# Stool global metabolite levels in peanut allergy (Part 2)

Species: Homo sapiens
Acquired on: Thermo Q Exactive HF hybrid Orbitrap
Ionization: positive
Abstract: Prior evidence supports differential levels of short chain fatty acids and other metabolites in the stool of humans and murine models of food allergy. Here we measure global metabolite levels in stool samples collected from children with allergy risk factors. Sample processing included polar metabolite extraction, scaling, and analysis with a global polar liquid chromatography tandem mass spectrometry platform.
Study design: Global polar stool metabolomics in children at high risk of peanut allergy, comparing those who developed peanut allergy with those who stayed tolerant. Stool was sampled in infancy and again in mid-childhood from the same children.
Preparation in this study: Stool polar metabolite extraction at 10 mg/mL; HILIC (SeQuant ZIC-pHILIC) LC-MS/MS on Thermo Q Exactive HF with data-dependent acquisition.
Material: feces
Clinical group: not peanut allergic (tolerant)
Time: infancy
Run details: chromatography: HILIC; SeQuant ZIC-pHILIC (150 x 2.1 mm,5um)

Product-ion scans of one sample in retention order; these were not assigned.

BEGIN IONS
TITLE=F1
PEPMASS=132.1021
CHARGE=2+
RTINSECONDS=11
69.0706 4
86.0971 100
132.1021 9
END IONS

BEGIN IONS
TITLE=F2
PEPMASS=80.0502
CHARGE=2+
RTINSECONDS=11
53.0394 2
80.0502 100
END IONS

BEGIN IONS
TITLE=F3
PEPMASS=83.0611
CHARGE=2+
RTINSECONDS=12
51.3001 3
67.8995 3
70.6989 4
73.4833 5
73.4977 3
73.5022 3
73.5460 3
73.6546 3
76.6446 4
76.6539 3
80.2045 3
83.0611 100
87.4211 3
END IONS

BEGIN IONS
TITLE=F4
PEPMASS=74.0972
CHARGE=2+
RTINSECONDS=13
56.0503 13
57.0344 5
74.0972 100
76.0333 1
77.9428 1
79.3053 1
79.3717 1
79.4763 1
79.5737 1
82.9359 1
82.9956 1
83.0615 1
83.1271 1
83.1568 1
END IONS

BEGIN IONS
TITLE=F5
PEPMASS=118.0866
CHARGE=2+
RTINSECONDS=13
55.0551 21
72.0816 100
79.0174 3
86.3592 3
86.3644 3
100.0764 10
101.0604 12
118.0869 9
END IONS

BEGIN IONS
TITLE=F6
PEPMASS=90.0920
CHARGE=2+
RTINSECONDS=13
70.0660 9
72.0815 100
73.0657 3
90.0920 56
END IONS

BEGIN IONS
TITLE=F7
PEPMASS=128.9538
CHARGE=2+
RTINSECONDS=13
58.9376 3
62.9825 23
70.6956 3
75.8114 2
79.1439 3
79.1604 3
79.1651 4
82.7186 3
82.7235 3
82.7323 3
82.7621 3
86.3637 3
86.5032 3
86.5216 3
86.5271 3
90.4577 3
90.5266 2
90.5676 2
90.5942 3
99.6571 3
113.5596 3
128.9537 100
END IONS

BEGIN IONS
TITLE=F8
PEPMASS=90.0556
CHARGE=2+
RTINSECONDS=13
70.0660 8
72.0816 100
END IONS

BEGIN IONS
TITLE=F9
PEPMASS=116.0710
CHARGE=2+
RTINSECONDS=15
70.0660 100
116.0710 32
END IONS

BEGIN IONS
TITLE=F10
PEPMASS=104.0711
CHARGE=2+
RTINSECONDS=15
58.0660 100
73.4620 14
73.4662 14
73.5352 14
76.5696 12
76.6225 16
79.8738 12
79.9912 35
80.0139 13
80.0197 13
83.5876 13
86.0607 41
87.0446 89
87.4262 14
87.4319 13
91.5419 15
91.5477 14
95.9550 14
100.4058 12
100.6953 12
104.0711 22
107.8879 16
END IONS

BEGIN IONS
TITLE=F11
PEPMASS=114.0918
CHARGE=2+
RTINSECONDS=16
64.4202 1
68.0501 1
69.0707 3
70.7021 1
73.1257 1
76.2379 1
79.0550 6
79.5786 1
79.5849 1
79.5917 1
79.6090 1
79.6557 1
83.1719 1
86.9784 1
86.9849 1
87.0074 1
95.4597 1
95.4930 1
96.0811 5
97.0654 1
114.0917 100
121.7918 1
END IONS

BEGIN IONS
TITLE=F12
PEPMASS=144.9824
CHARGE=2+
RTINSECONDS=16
62.9299 44
70.7010 4
103.9562 4
105.8556 3
107.8856 4
121.9665 100
144.9824 23
END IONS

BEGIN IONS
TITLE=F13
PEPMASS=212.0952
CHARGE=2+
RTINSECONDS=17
58.0660 6
59.0500 1
70.0659 2
72.0815 4
79.9965 1
80.1427 1
80.3751 1
83.7425 1
83.8022 1
83.9899 1
90.0920 3
91.5369 1
96.2244 1
100.7080 1
105.2807 1
107.8788 1
123.0114 3
131.5502 1
154.8056 1
158.9049 1
195.1123 8
212.0953 100
END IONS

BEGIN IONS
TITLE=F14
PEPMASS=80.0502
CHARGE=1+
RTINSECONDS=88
53.0395 2
80.0502 100
END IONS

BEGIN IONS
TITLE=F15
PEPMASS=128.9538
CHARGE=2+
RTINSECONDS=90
62.9825 22
75.5221 2
77.9391 2
78.8396 2
78.8710 2
78.8755 2
78.8802 2
78.9127 2
78.9244 2
82.4239 2
82.4588 2
82.4648 2
86.1705 2
86.2117 2
86.3011 2
86.3593 2
90.2780 2
107.8735 2
109.6258 2
116.8177 2
128.9537 100
132.0762 2
END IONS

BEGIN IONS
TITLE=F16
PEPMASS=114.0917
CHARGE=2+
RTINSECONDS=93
55.0550 1
68.0502 1
68.7402 1
69.0707 5
71.4386 1
74.6143 1
77.7828 1
77.8080 1
79.0551 6
81.4049 1
85.1211 2
89.1269 1
93.4225 1
93.4594 1
96.0812 4
96.2132 1
97.8986 1
102.9312 1
107.8672 1
114.0917 100
121.7738 1
132.2618 1
END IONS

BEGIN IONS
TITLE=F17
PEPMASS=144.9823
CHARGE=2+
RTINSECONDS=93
62.9299 45
78.4039 3
103.9561 5
121.9664 100
131.6185 3
144.9823 14
153.5169 4
END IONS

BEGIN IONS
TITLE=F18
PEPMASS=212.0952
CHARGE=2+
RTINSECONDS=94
58.0660 5
59.0499 1
70.0662 1
72.0816 4
78.7862 1
78.8043 1
78.8496 1
82.3249 1
86.1076 1
86.1282 1
88.0764 2
90.0924 3
94.4993 1
123.0111 3
168.0688 1
212.0951 100
END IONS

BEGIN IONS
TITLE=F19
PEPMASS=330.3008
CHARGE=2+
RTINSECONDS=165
55.0553 10
57.0708 15
67.0552 11
69.0706 11
71.0863 11
81.0705 18
83.0863 11
95.0863 7
97.1019 10
109.1019 9
111.1176 7
123.1173 4
133.1017 3
141.1272 16
245.2263 13
253.2514 5
263.2375 17
281.2460 8
295.2271 4
299.2581 100
313.2735 64
END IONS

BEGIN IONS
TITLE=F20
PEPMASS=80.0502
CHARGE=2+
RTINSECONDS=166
53.0395 1
80.0502 100
END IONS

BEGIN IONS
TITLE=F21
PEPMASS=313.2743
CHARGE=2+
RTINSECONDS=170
55.0551 15
57.0708 25
67.0550 19
69.0707 15
71.0864 18
79.0549 8
81.0706 25
83.0863 17
95.0861 16
97.1017 18
109.1018 12
111.1172 10
123.1170 10
141.1274 28
165.1275 7
245.2271 16
253.2524 8
263.2366 25
281.2476 13
295.2272 14
299.2582 100
313.2734 18
END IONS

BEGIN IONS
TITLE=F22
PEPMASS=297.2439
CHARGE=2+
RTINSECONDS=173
55.0551 48
57.0707 34
67.0551 27
69.0707 54
71.0863 22
79.0550 20
81.0706 43
83.0862 39
85.1018 14
93.0705 22
95.0861 37
97.0653 17
97.1017 35
107.0859 20
109.1016 24
111.1173 22
121.1014 34
135.1169 37
149.1326 29
163.1480 22
247.2420 97
265.2525 100
END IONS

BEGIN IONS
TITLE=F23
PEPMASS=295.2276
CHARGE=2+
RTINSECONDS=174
55.0551 22
67.0550 32
69.0706 15
71.0863 14
79.0549 18
81.0705 32
83.0862 12
91.0548 16
93.0705 19
95.0860 20
97.1017 12
99.0808 13
107.0859 12
109.1017 12
135.1167 13
151.1120 18
161.1325 12
179.1429 20
245.2269 16
263.2367 21
277.2159 100
295.2273 59
END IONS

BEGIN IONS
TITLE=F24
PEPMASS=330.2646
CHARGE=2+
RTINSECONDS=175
55.0551 20
57.0708 20
67.0550 25
69.0707 15
71.0864 17
79.0549 15
81.0706 32
83.0862 17
91.0548 11
95.0861 13
97.1017 17
109.1018 10
123.1167 10
141.1274 16
189.1120 15
245.2262 13
263.2365 17
277.2158 47
281.2484 10
295.2271 62
299.2581 100
313.2737 68
END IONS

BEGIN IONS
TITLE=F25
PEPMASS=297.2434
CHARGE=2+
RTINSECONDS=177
55.0551 44
57.0708 32
67.0550 28
69.0707 53
71.0863 23
79.0549 21
81.0705 44
83.0862 38
93.0705 22
95.0861 41
97.1017 35
107.0860 19
109.1016 25
111.1172 23
121.1014 32
135.1169 41
149.1326 33
163.1481 24
177.1639 17
247.2421 99
265.2525 100
279.2319 24
END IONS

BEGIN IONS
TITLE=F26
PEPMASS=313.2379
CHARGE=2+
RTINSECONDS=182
55.0551 14
57.0707 9
67.0550 23
69.0706 12
71.0863 17
79.0548 13
81.0706 23
83.0862 12
91.0546 9
93.0705 9
95.0862 13
97.1018 10
99.0809 13
107.0862 9
109.1015 9
141.1276 25
169.1221 11
277.1798 11
277.2160 41
295.2269 100
299.2581 37
313.2369 20
END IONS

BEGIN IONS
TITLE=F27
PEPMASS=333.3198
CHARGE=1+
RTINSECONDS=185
55.0551 10
67.0551 4
69.0705 4
79.0547 4
81.0706 4
93.0707 4
95.0857 4
97.1017 4
136.1197 3
248.2450 19
266.2552 24
280.2350 12
298.2525 4
298.2822 100
END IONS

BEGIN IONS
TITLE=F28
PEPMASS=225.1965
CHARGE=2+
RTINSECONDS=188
54.1297 1
55.0551 9
61.0407 7
67.0551 1
74.8769 1
78.0612 1
78.0720 1
78.1183 1
78.1418 1
81.0341 1
81.0706 1
81.5006 1
83.0862 6
85.1853 1
85.2157 1
85.2382 1
95.0499 1
100.1126 16
143.1181 1
193.1231 3
209.1646 2
225.1962 100
END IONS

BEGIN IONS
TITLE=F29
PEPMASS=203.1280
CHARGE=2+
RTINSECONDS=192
55.0552 34
59.9911 7
67.0550 4
69.0707 3
79.0551 8
81.0707 7
83.0862 16
86.0066 10
88.0223 7
93.0703 4
97.1017 51
107.0860 23
116.0531 26
125.0964 100
130.0322 38
135.0805 20
153.0914 22
157.1229 13
189.1111 3
203.1269 61
END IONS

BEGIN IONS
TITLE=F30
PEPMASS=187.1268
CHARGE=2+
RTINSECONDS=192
55.0552 15
67.0551 14
72.0457 3
72.1485 3
83.0865 15
88.0222 100
100.0761 23
109.1017 14
109.2882 3
114.0555 18
153.3849 3
153.4017 4
187.1269 96
END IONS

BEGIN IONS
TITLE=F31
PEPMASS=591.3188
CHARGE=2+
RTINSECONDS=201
136.0758 21
196.0994 5
210.1151 7
211.1230 17
223.1227 3
224.1308 6
225.1387 7
239.1542 6
343.1654 100
466.2341 10
467.2415 5
591.3178 89
END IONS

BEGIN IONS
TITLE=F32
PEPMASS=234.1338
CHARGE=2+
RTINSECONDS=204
72.0453 5
88.0401 5
104.0711 100
116.0348 4
130.0497 5
184.0967 9
198.1125 5
202.1074 16
216.1233 16
234.1340 31
END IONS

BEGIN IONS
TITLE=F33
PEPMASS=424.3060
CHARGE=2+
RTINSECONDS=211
55.0552 7
67.0550 7
79.0549 7
81.0707 8
91.0550 9
93.0703 9
95.0865 8
105.0702 11
143.0859 9
155.0851 8
157.1010 7
169.1011 8
245.1540 11
253.1580 7
271.1693 17
317.2278 8
335.2371 34
353.2475 100
371.2581 51
389.2685 73
407.2798 25
424.3044 54
END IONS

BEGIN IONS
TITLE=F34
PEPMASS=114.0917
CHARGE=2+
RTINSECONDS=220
55.0551 1
68.0503 1
69.0707 5
72.0815 1
79.0549 8
86.0971 1
93.5220 1
96.0813 5
97.0653 2
114.0917 100
END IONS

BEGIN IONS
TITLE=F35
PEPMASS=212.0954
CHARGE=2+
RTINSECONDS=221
58.0660 6
71.9992 1
72.0817 4
77.9439 1
78.3561 1
78.3968 1
78.4378 1
81.9639 1
85.6867 1
85.7427 1
88.0764 1
89.0603 8
89.7783 1
90.0919 2
123.0112 3
131.5443 1
133.0855 4
153.4379 1
168.0681 1
181.2846 1
195.1228 14
212.0950 100
END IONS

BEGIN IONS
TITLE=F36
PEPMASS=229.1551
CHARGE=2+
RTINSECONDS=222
70.0659 28
78.4520 3
86.0971 58
116.0710 100
229.1553 33
END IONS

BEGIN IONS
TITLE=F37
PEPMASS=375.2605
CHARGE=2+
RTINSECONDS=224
55.0552 10
72.0816 17
83.0499 100
98.0971 7
115.0759 8
116.0710 4
116.1073 12
127.0757 6
158.1176 19
357.2706 8
375.2610 91
434.3117 3
591.4220 42
END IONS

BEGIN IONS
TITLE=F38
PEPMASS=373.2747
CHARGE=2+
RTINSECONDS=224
55.0551 4
67.0551 5
79.0550 5
81.0705 5
91.0548 7
93.0706 6
95.0860 4
105.0704 9
107.0859 5
119.0859 7
131.0857 5
143.0857 4
145.1014 6
157.1012 3
159.1168 5
199.1484 4
213.1638 5
245.1540 5
319.2430 4
337.2527 8
355.2634 100
373.2741 65
END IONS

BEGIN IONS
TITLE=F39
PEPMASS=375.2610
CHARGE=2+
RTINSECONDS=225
55.0551 7
72.0815 17
83.0498 100
98.0969 7
115.0757 9
116.0708 4
116.1074 11
127.0757 6
158.1176 17
296.2141 4
357.2714 7
375.2614 97
434.3140 4
591.4219 46
END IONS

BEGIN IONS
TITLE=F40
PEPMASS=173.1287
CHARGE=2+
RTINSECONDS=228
72.0455 7
72.0816 36
113.1080 8
114.0917 100
131.1181 76
173.1288 38
END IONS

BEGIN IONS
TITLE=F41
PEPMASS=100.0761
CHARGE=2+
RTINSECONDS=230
55.0551 2
56.0504 12
70.0658 2
72.0816 3
82.0658 4
83.0863 1
100.0762 100
END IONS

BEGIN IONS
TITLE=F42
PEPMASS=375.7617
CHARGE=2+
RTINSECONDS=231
55.0552 8
72.0815 16
83.0498 100
84.0532 16
98.0967 7
115.0755 8
116.0709 4
116.1072 12
127.0756 6
158.1177 16
296.7158 3
300.3161 3
375.7630 96
591.4207 11
592.4246 40
END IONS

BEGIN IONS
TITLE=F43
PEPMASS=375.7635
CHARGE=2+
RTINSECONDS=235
55.0550 9
72.0816 15
83.0498 99
84.0531 15
88.0763 4
98.0970 7
115.0755 9
116.0709 4
116.1072 11
127.0756 4
158.1176 14
159.1208 4
375.7631 100
574.4121 3
591.4206 12
592.4246 42
END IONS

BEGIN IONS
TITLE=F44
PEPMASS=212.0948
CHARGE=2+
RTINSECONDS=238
58.0660 5
72.0815 4
75.0627 1
78.3618 1
85.6193 1
85.6478 1
86.3680 1
88.0761 1
89.0603 3
89.6778 1
90.0921 3
123.0110 3
131.5330 1
133.0859 2
153.4210 1
168.0688 1
195.1231 5
212.0951 100
END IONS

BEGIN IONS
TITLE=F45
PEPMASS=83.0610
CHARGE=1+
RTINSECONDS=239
56.0504 3
72.0817 4
83.0611 100
END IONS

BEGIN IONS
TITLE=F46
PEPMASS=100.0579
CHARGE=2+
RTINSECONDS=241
55.0551 12
56.0504 100
57.0707 5
72.0815 11
82.0659 31
END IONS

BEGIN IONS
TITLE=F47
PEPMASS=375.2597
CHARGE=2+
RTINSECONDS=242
55.0551 8
72.0816 17
83.0499 100
88.0762 3
98.0969 7
115.0757 10
116.0710 4
116.1074 13
127.0757 6
158.1176 20
375.2615 82
434.3119 4
591.4216 43
END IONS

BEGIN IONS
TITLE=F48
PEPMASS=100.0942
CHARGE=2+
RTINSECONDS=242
55.0551 9
56.0504 100
72.0815 12
82.0659 34
END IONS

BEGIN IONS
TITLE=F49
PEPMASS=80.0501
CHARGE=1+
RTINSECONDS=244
53.0395 2
80.0502 100
END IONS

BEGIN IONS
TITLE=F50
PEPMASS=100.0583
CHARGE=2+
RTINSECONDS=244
55.0550 12
56.0503 100
57.0707 5
72.0816 13
82.0657 32
END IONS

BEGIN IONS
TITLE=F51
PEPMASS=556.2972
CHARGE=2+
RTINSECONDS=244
56.0504 4
70.0659 34
72.0816 15
74.0608 10
116.0710 5
209.0919 5
213.1234 100
227.1026 7
344.1819 7
556.2984 8
END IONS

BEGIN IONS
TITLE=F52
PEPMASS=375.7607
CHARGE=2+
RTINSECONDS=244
55.0551 9
72.0815 18
83.0498 100
84.0531 14
98.0970 7
115.0757 7
116.0709 3
116.1073 12
127.0755 6
158.1175 17
159.1213 4
375.7630 96
591.4204 11
592.4250 40
END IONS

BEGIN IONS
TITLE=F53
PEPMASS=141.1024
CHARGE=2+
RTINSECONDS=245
58.9370 18
70.0658 24
75.2027 16
75.2860 16
77.9426 16
78.5077 19
78.5287 15
78.5969 19
82.0580 20
82.0651 32
82.1820 21
85.7712 17
85.8307 26
89.8695 18
89.9452 15
94.2009 15
96.2273 16
99.0920 82
100.0763 22
115.0715 19
123.0916 23
141.1023 100
END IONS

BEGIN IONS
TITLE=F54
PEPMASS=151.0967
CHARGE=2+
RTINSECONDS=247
77.9392 3
77.9779 3
85.2274 3
89.0603 100
151.0979 4
END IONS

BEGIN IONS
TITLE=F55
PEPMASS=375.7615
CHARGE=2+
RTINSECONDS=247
55.0551 7
72.0815 14
83.0499 87
84.0532 15
98.0969 6
115.0757 8
116.0709 3
116.1074 10
127.0756 5
158.1176 12
159.1215 3
375.7631 100
591.4213 10
592.4248 34
END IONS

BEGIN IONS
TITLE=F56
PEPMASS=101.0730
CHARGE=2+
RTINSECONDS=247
56.0504 65
56.0584 16
57.0537 100
73.0849 12
83.0691 49
END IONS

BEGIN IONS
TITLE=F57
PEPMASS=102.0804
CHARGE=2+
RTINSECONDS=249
55.0552 1
56.0504 11
57.0537 4
57.0710 1
58.0570 2
58.9349 1
71.9678 1
71.9731 1
72.0814 1
78.3318 1
78.3574 1
78.3932 1
78.4803 1
81.7935 1
81.8199 1
82.0655 4
84.0725 2
85.6078 1
85.6339 1
85.6829 1
89.6627 1
102.0812 100
END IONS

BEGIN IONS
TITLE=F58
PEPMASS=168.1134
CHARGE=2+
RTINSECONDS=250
68.0502 4
83.0609 4
89.0603 45
95.0609 100
109.0765 4
112.0874 21
133.0864 5
150.1028 25
151.0967 37
168.1133 78
END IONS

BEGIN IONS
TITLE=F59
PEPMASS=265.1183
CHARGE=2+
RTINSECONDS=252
83.0611 6
84.0451 44
91.0549 33
129.0660 14
130.0501 100
136.0758 14
147.0766 13
247.1085 4
248.0917 6
265.1184 10
END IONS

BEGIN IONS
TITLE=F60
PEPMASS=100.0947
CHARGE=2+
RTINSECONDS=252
55.0552 13
56.0504 100
72.0816 13
82.0658 37
END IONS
